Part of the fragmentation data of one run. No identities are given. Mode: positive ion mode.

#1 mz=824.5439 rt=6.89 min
824.5432 100
255.2339 5
256.2339 4
595.3335 2
820.5906 2
257.2416 2
821.5905 2
133.0861 1

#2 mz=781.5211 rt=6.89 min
779.5130 100
781.5206 12

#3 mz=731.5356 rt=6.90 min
255.2318 100
731.5358 34
256.2351 19
713.5063 12
133.0852 8
89.0586 5
714.5110 5
177.1107 3

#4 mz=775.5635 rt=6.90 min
255.2319 100
775.5639 20
256.2350 17
133.0851 7
89.0591 7
757.5295 6
177.1122 3
758.5334 2

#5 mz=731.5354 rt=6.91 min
255.2316 100
731.5353 22
256.2350 18
713.5052 8
133.0855 7
89.0588 6
714.5128 3
177.1124 3

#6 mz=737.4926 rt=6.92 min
735.4875 100
737.4935 11

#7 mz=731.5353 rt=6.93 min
255.2317 100
731.5348 18
256.2359 16
713.5050 9
133.0847 6
89.0591 4
714.5109 2
177.1140 2

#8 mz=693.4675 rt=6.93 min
691.4610 100
693.4665 10

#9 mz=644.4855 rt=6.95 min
255.2319 100
642.4789 42
256.2352 18
625.4524 12
133.0849 5
626.4567 5
644.4831 4
89.0589 4
257.2382 2

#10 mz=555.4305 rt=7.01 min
255.2318 100
256.2355 17
537.3995 16
555.4301 5
538.4083 4
133.0857 3
257.2407 3
89.0583 2

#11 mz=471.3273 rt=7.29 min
471.3286 100
469.3520 14
162.1232 8
88.0368 7
301.1550 7
151.1460 7
137.1319 7
135.1218 6
281.2524 6
453.3279 6
468.7891 6
440.8526 6
270.1069 6
113.1302 6
177.1089 5
307.1084 5
333.1146 5
119.0912 5
135.0775 5
289.2480 5
457.3282 4
165.1228 4

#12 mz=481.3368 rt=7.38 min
283.2630 100
479.3333 38
284.2668 31
89.0582 23
133.0860 15
131.0674 6
479.3935 6
221.1269 4
464.9109 4
239.2386 4
123.1183 4
211.0678 4
364.3077 3
83.0859 3
243.1523 3
177.1128 3
199.1210 3
221.2196 3
327.2973 3
203.1776 3
90.0608 3
131.0341 3

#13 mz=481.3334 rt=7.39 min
283.2632 100
479.3318 26
89.0594 23
133.0845 22
284.2647 22
177.1144 13
97.1027 6
175.0924 5
362.2221 5
109.1005 4
207.1214 4
376.2861 3
377.2099 3
200.1966 3
146.0925 3
131.0498 3
155.0961 3
397.2494 2
399.0060 2
80.0547 2
102.0658 2
199.1633 2

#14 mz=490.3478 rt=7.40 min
283.2642 100
284.2661 15
133.0847 15
89.0576 8
177.1142 8
85.0959 8
255.2312 7
171.1332 7
239.2353 5
243.1638 4
488.2973 4
357.2446 4
487.3586 4
80.0550 4
135.1189 4
373.2020 4
333.1791 4
191.0959 3
328.2878 3
102.0668 3
222.1383 3
247.2075 3

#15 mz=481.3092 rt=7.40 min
481.3067 100
283.2624 90
133.0841 17
89.0584 15
284.2666 14
177.1129 12
479.3312 10
221.1356 6
155.1009 5
239.2340 4
90.0630 3
166.0909 3
131.0726 3
87.0421 3
283.1794 2
95.0832 2
80.0528 2
85.1007 2
123.1170 2
222.1443 2
285.2724 2

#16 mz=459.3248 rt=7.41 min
283.2624 100
457.3469 38
89.0589 27
133.0848 20
284.2690 20
177.1115 14
239.2328 6
90.0632 4
111.0771 4
221.1381 3
217.0206 3
81.0671 3
265.1489 3
177.1631 3
457.2925 3
189.0400 2
131.0678 2
87.0420 2
201.1012 2
236.1643 2
269.2112 2

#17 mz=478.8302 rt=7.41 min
283.2640 100
89.0583 32
133.0880 19
284.2665 16
166.0862 6
221.1428 6
232.1275 5
177.1133 5
144.0740 5
470.3104 5
155.1005 4
95.0862 4
265.1637 3
476.2746 3
377.2118 3
109.0994 3
87.0435 2
362.2241 2
139.1458 2
177.1638 2
199.1656 2
240.1963 2

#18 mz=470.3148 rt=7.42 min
283.2621 100
284.2672 22
133.0832 14
239.2359 13
89.0607 10
123.1173 9
470.3216 9
166.0912 7
258.0333 6
85.1037 5
95.0832 5
327.2020 5
221.1391 5
81.0742 5
177.1106 5
99.0462 5
179.1820 5
247.2500 4
363.0236 4
352.2996 4
117.0915 4
155.0976 4

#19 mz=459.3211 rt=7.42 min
283.2631 100
133.0844 24
457.3497 18
89.0585 15
284.2633 12
177.1083 7
285.2668 4
283.1975 4
221.1392 3
285.2965 3
456.8001 3
107.0720 3
131.0676 3
441.3301 2
83.0821 2
111.0725 2
239.2285 2
434.1313 2
199.1659 2
232.1258 2
457.2961 2
166.1315 2

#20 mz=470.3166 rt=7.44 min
283.2621 100
284.2628 22
467.3065 13
89.0609 13
133.0858 12
239.2389 10
470.3109 7
205.0935 7
210.1155 7
347.1609 7
95.0865 7
309.1830 7
467.8075 6
351.7003 6
377.2121 5
105.0709 5
103.0781 4
327.2948 4
294.2168 4
85.1003 4
120.0813 4
188.0765 4

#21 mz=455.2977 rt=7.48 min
455.2946 100
133.0856 19
181.0293 12
171.0132 12
163.1508 11
232.1280 11
220.1098 10
452.2945 10
263.1878 10
113.0536 9
187.0310 9
201.1687 9
453.0938 9
81.0632 9
158.0854 8
345.1527 8
279.2358 8
283.2572 8
177.1043 8
395.2032 8
115.0515 7
173.9733 7

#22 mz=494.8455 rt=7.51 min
309.2761 100
89.0581 47
255.2334 41
283.2686 31
221.1373 23
124.0830 23
177.1105 20
310.2871 20
222.7900 13
102.0667 11
173.0132 11
256.2402 11
133.0854 11
213.1813 10
492.2177 10
135.0926 10
190.1153 10
265.2451 10
371.2297 10
357.3104 10
435.2623 10
168.1386 9

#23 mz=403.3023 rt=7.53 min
283.2614 100
166.0849 21
284.2643 21
120.0808 14
121.0875 6
362.2527 4
86.1014 4
83.0846 4
284.2311 3
328.7961 3
149.0622 3
239.2359 3
400.3360 3
119.0672 3
239.2042 3
245.2247 3
401.2928 3
138.0882 3
179.0352 2
285.2693 2
293.0587 2
171.1329 2

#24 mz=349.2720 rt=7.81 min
349.2693 100
206.0338 10
308.1425 9
157.1209 9
254.0876 8
144.9109 7
249.1057 7
149.1293 6
189.1644 6
347.1292 5
226.7644 5
152.9971 4

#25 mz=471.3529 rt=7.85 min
469.3425 100
188.0688 48
205.1000 25
89.0625 21
309.2802 14
289.2902 13
170.0582 12
159.0924 12
187.0341 12
468.3915 12
349.3188 11
164.0701 10
323.2334 10
409.3337 10
407.3352 10
108.0855 9
133.0876 9
95.0846 9
155.0985 9
178.1074 9
205.0723 8
98.9801 8

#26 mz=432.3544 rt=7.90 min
98.9847 100
414.3490 78
415.3505 50
151.0734 46
432.3548 29
197.0113 15
416.3646 15
122.0733 14
413.3487 12
355.2568 11
150.0668 11
213.0054 11
137.0784 10
91.0518 10
148.0754 10
184.0986 9
209.0910 9
267.1643 9
95.0809 9
137.0581 8
430.3372 8
430.2372 8

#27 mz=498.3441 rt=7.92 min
311.2941 100
89.0589 31
177.1128 21
133.0845 17
312.3090 17
87.0421 12
498.3455 12
495.3261 10
313.2974 9
131.0710 7
495.8192 7
496.3366 7
98.9751 5
439.1869 5
97.0976 5
221.1431 5
172.1483 4
311.7028 4
460.3629 4
354.7614 3
124.0759 3
155.0750 3

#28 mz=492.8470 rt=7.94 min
311.2934 100
133.0833 20
89.0579 18
312.2962 18
177.1132 12
297.2852 12
265.1711 6
175.0973 6
283.2574 5
267.2674 4
135.1207 4
199.1709 4
87.0425 3
459.2756 3
166.0965 3
95.0857 3
167.0706 3
80.0541 3
147.0686 3
189.1709 3
97.1006 2
473.3968 2

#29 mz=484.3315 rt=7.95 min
311.2949 100
482.3997 18
133.0870 13
89.0580 12
481.3450 9
312.2949 9
464.3815 7
109.1029 7
95.0840 5
319.2126 5
351.2042 5
350.2964 4
93.0691 4
112.1196 4
135.1159 4
242.0400 4
165.1640 4
127.1414 4
221.1373 4
232.1289 4
378.2097 4
422.2330 4

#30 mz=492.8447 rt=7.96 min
311.2960 100
312.2982 23
133.0842 21
89.0580 18
177.1093 10
81.0701 5
297.2824 5
155.0992 4
267.2661 4
298.2931 4
221.1368 4
311.2587 3
87.0419 3
305.1504 3
124.0797 3
171.1331 3
435.3550 3
306.2185 2
355.3190 2
484.8248 2

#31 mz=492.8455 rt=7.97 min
311.2952 100
312.2995 24
133.0851 18
177.1133 12
89.0595 8
297.2902 5
188.1067 4
85.1019 4
490.3839 4
199.1327 3
199.1690 3
411.7589 3
155.1000 2
323.2867 2
478.3795 2
210.1919 2
102.0675 2
115.0765 2
395.7994 2

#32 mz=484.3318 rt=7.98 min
311.2957 100
312.2985 20
464.3868 11
482.3975 10
267.2671 8
177.1123 6
89.0576 6
133.0840 5
481.3445 5
482.3549 5
95.0867 5
175.1346 5
123.1170 4
188.0987 4
81.0292 3
115.1128 3
97.1017 3
227.2018 3
351.1956 3
84.0874 3
465.3995 3
214.1597 3

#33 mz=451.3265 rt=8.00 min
311.2932 100
133.0849 25
177.1118 23
89.0582 14
312.2961 12
221.1442 10
131.0709 8
265.1662 8
313.3064 8
171.1378 7
95.0842 7
183.1785 7
318.2008 7
249.2615 6
164.1004 6
123.1148 5
98.9809 5
111.0733 5
90.0602 5
210.9935 5
434.2477 4
448.2825 4

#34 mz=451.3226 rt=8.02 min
311.2966 100
133.0852 28
89.0583 25
312.2966 12
267.2663 5
85.0992 5
221.1391 4
134.0892 4
97.1008 4
155.0997 4
385.3235 4
176.8873 4
175.1039 3
413.2808 3
265.1797 3
210.1094 3
177.0869 3
351.3243 3
95.0896 3
123.0179 3
199.1245 3
176.1013 3

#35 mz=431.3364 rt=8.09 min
311.2943 100
312.2981 43
166.0848 21
120.0823 12
165.1012 5
312.9209 4
429.4054 4
180.9826 3
364.3995 3
121.0757 3
267.0914 3
312.6754 3
164.0388 3
179.0003 3
267.2683 3
89.0576 3
411.8464 2
429.0378 2
135.1118 2
147.0610 2
213.0066 2

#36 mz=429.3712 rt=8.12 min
311.2941 100
165.0882 62
120.0807 29
197.0068 11
163.0726 10
133.0730 7
369.0337 6
87.0413 6
166.0910 6
175.1458 6
180.1114 5
194.9908 5
223.0232 5
427.3603 5
89.0605 5
151.0759 5
205.8022 4
119.0694 4
268.8911 4
312.2912 4
313.2947 4

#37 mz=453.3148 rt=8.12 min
453.3185 100
311.2965 14
388.2308 7
413.3523 7
444.8075 7
85.0266 6
391.1636 6
416.3925 5
451.2578 5
219.1264 5
285.2404 5
129.0541 4
98.9817 4
184.1710 4
436.3578 4
367.2744 4
449.6601 3

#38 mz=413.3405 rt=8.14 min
109.1002 100
264.7931 83
311.2991 68
177.1659 50
269.1871 48
381.3010 47
175.1415 45
397.3501 45
171.1184 43
394.2811 42
109.0566 40
215.1400 40
377.3295 38
149.1324 37
161.0942 37
99.0843 35
213.1631 35
377.3023 30
395.3102 30
174.9857 28
243.1718 28

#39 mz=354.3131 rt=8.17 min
331.3022 100
332.3018 37
147.0830 34
313.2896 28
333.2966 23
117.0741 17
75.0261 17
314.3158 11
111.0635 10
255.0579 9
267.2513 9
314.3009 9
97.0463 8
276.2367 8
182.1849 7
79.0204 7
131.0865 7
173.1373 7
143.0892 6
251.2702 6
333.2564 6
349.3181 6

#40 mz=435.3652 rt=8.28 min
98.9828 100
311.2952 65
228.9991 10
116.9949 8
312.2956 7
433.2870 7
197.0124 4
433.3937 4
135.1230 3
179.0081 3
209.0635 3
179.1079 3
341.2268 3
109.1050 3
213.0064 3
229.1696 3
419.2906 3
100.9901 2
183.2101 2
247.0185 2
311.2545 2
417.3555 2

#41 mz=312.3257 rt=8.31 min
312.3276 100
310.3104 10
131.0894 9
97.1035 8
173.1395 7
123.1150 7
143.0915 7
195.1712 6
186.8752 6
227.2058 6
270.2856 6
129.0653 5
160.1210 5
81.0700 4
271.2858 4
194.9932 4

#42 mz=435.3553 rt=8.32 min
98.9834 100
116.9952 22
433.2972 17
311.2880 7
229.0031 5
281.0971 5
169.1966 3
283.2676 3
312.2907 3
135.1175 3
241.2195 3
268.0896 3
315.0977 3
196.9769 3
324.8586 3
99.1170 3
211.9908 3
267.1689 3
152.0301 2
393.1088 2
194.9995 2
215.9849 2

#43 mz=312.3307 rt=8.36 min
175.1520 100
294.2170 97
294.2840 82
187.0617 69
204.1313 69
81.0688 59
270.2848 46
285.0442 41

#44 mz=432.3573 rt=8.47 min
98.9832 100
191.1057 75
432.3575 51
109.0991 21
151.0754 15
152.0852 13
116.9943 10
164.0796 10
127.1132 10
190.1034 8
95.0835 7
302.1780 7
412.3639 6
137.0575 6
219.8718 6
194.9999 6
395.3816 6
189.0940 5
193.1167 5
229.0002 5
107.0896 5
206.0093 5

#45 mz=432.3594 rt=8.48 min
98.9837 100
432.3604 59
191.1067 56
109.1000 33
203.1078 14
151.0754 13
414.3509 11
110.1029 11
163.1106 9
192.1133 9
116.9951 8
283.2720 8
267.0902 8
430.3679 8
179.0020 7
195.9927 7
229.0042 7
429.3246 6
189.0914 6
194.9964 6
267.1783 6
121.0637 6

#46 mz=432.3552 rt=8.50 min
98.9837 100
432.3555 29
191.1057 28
164.0833 23
116.9983 13
217.1227 10
267.1711 8
165.9860 8
214.9815 7
430.3771 7
163.1109 7
192.1206 7
190.0985 6
247.0044 6
149.0946 6
152.0800 6
164.9813 6
145.0566 5
179.0006 5
180.9784 5
109.1011 5
189.0973 5

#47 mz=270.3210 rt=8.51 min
85.0994 100
109.0971 72
144.1004 50

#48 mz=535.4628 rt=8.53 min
311.2957 100
133.0875 33
282.2769 30
312.2966 30
89.0595 14
137.1292 13
177.1121 13
281.2922 10
87.0451 9
175.1346 7
533.6986 7
253.2928 7
283.1787 7
311.1732 7
533.3777 7
125.1289 7
225.0450 6
86.0935 6
141.1474 6
137.1100 6
181.1849 6
532.8602 6

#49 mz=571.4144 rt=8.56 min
569.4059 100
115.1113 27
173.1507 25
117.0896 22
571.4166 21
81.0293 21
185.1315 12
231.1965 12
243.1734 11
568.5470 10
214.1545 9
99.0802 8
227.1934 8
487.3200 7
307.2454 7
387.2639 7
174.1522 6
291.2200 6
86.0579 6
569.5749 6
275.1096 5
203.1186 5

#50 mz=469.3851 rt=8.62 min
469.3880 100
467.3432 10
466.4980 6
466.8257 5
411.3496 4
423.3389 4
467.4895 4
449.4659 4
421.3586 4
95.0826 3
277.8121 3
126.0225 3
186.1378 3
200.1542 3
265.2665 3
307.2628 3
466.5324 3
250.2487 3
466.4352 3
146.0596 3
467.2101 3
227.1978 3

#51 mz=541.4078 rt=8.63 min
541.4101 100
538.5453 21
142.0251 21
87.0464 18
539.3961 11
135.1183 8
300.3179 8
203.1255 7
282.3052 7
283.2793 7
507.6756 7
109.1055 7
371.2381 6
538.4553 6
95.0842 6
281.2980 6
539.5268 6
174.1114 6
283.7677 6
311.2857 6
539.2837 6
258.2497 6

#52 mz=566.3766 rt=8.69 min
227.1990 100
566.3713 71
310.3094 43
109.0988 29
284.2673 24
111.1177 22
282.2834 22
283.2692 20
175.1175 18
265.2559 18
311.3004 16
247.2365 16
564.4299 16
177.0884 15
117.0903 13
117.0511 12
564.3314 12
274.1928 12
525.3060 12
239.1539 12
227.1466 11
547.4329 11

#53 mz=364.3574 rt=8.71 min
364.3521 100
308.2988 13
201.1658 9
83.0479 8
135.0670 8
147.1205 8
107.0738 7
195.1257 7
111.0806 7
95.0464 6
305.2568 6
131.0860 6
168.0622 6
362.7714 6
183.1604 5
291.2812 5
335.2914 4
95.0848 4

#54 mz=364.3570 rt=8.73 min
364.3590 100
321.2326 11
169.1966 10
362.3621 10
81.0367 8
203.1193 7
308.2886 7
306.3110 6
84.0454 6
109.1014 6
126.0893 5
346.1335 5
291.3019 5

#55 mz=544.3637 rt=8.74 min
544.3672 100
81.0318 29
227.1980 26
255.2324 17
87.0457 16
117.0927 16
524.4106 16
542.4005 14
541.3680 12
231.2016 11
145.0872 10
273.1865 9
413.3908 9
496.2609 9
506.7167 9
109.0954 8
295.0314 8
142.0186 8
229.2191 8
317.3179 8
203.1288 7
429.2929 7

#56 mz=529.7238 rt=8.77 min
117.0893 100
175.1328 68
233.1777 23
339.3183 19
527.4551 17
291.2146 17
108.0880 15
87.0420 14
512.4189 13
527.4007 13
146.1157 13
99.0783 11
204.1582 10
159.1366 8
133.0968 8
115.0748 7
144.0817 7
386.3857 7
184.0643 6
89.0579 6
127.0871 6
146.0375 6

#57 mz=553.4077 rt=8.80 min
553.4097 100
311.2964 8
117.0921 8
97.1002 7
551.3760 5
394.2595 5
145.0867 4
296.2591 4
550.6636 4
203.1495 4
444.8988 4
209.1326 4
228.1923 4
437.2294 4
459.3820 4
123.1159 4
168.1439 4
313.2999 4
319.2140 3
493.2154 3
85.1062 3
95.0852 3

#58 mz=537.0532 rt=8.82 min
282.2796 100
117.0881 22
87.0427 20
281.2958 17
283.2888 16
273.1580 16
299.3096 13
116.0770 12
534.5076 12
195.1281 10
228.2022 10
265.1841 10
244.0427 10
145.0841 9
175.0918 9
157.0963 9
167.1079 9
300.3049 9
256.2671 8
101.0982 8
271.0898 8
393.2373 8

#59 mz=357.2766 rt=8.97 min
357.2735 100
355.2745 19
289.2323 13
153.1660 13
355.3235 13
300.1219 11
277.1496 10
310.3142 10
79.0514 10
172.1573 9
201.1603 9
186.1347 8
229.1632 8
263.1994 8
131.0862 8
89.0688 8
93.0693 8
355.1866 8
251.0195 7
312.0341 7
123.1159 7
337.3093 7

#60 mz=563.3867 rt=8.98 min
561.3257 100
310.3084 84
117.0912 67
282.2767 39
81.0311 36
560.3694 29
560.4010 26
560.5142 22
543.4959 21
313.7018 21
354.3589 21
115.0737 20
311.3158 20
561.3787 20
273.1817 20
561.4597 17
175.1303 17
379.7447 17
413.8151 17
215.1465 16
263.2325 16
135.0865 15

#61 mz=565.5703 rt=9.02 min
310.3099 100
282.2788 81
565.5767 53
262.2515 21
283.2804 19
299.3112 19
117.0926 17
309.3287 14
280.2694 13
429.2750 12
281.2946 10
324.3058 9
327.3373 9
204.1523 8
89.0622 8
263.2546 8
328.3594 8
562.8389 8
175.1316 8
218.1187 7
374.3191 7
496.2468 7

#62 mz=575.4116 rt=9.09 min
117.0908 100
273.1848 47
175.1333 40
186.1230 33
575.4156 33
215.1457 30
233.1757 24
166.1261 21
389.2484 17
244.1678 15
251.1776 14
101.0933 12
81.0284 12
572.0455 12
120.0898 12
573.3615 11
331.2170 11
311.2928 11
292.2203 10
202.1424 9
171.1202 9
559.4846 9

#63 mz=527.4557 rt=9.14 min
160.0767 100
527.4595 65
159.9806 13
161.1406 13
177.1121 13
463.4154 13
525.2841 13
298.2290 12
193.0147 10
525.4921 10
350.2547 10
524.8148 10
119.0828 9
99.1099 8
161.0768 8
525.4082 8
127.1456 8
404.2386 8
95.0859 8
344.1437 8
347.3568 8
467.2559 8

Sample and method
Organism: Homo sapiens
Mass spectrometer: maXis impact HD
Sample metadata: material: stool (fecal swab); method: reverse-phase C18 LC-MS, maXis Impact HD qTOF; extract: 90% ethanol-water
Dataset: American Gut Phase 1 - Metabolomics
Keywords: human, stool, fecal, metabolome
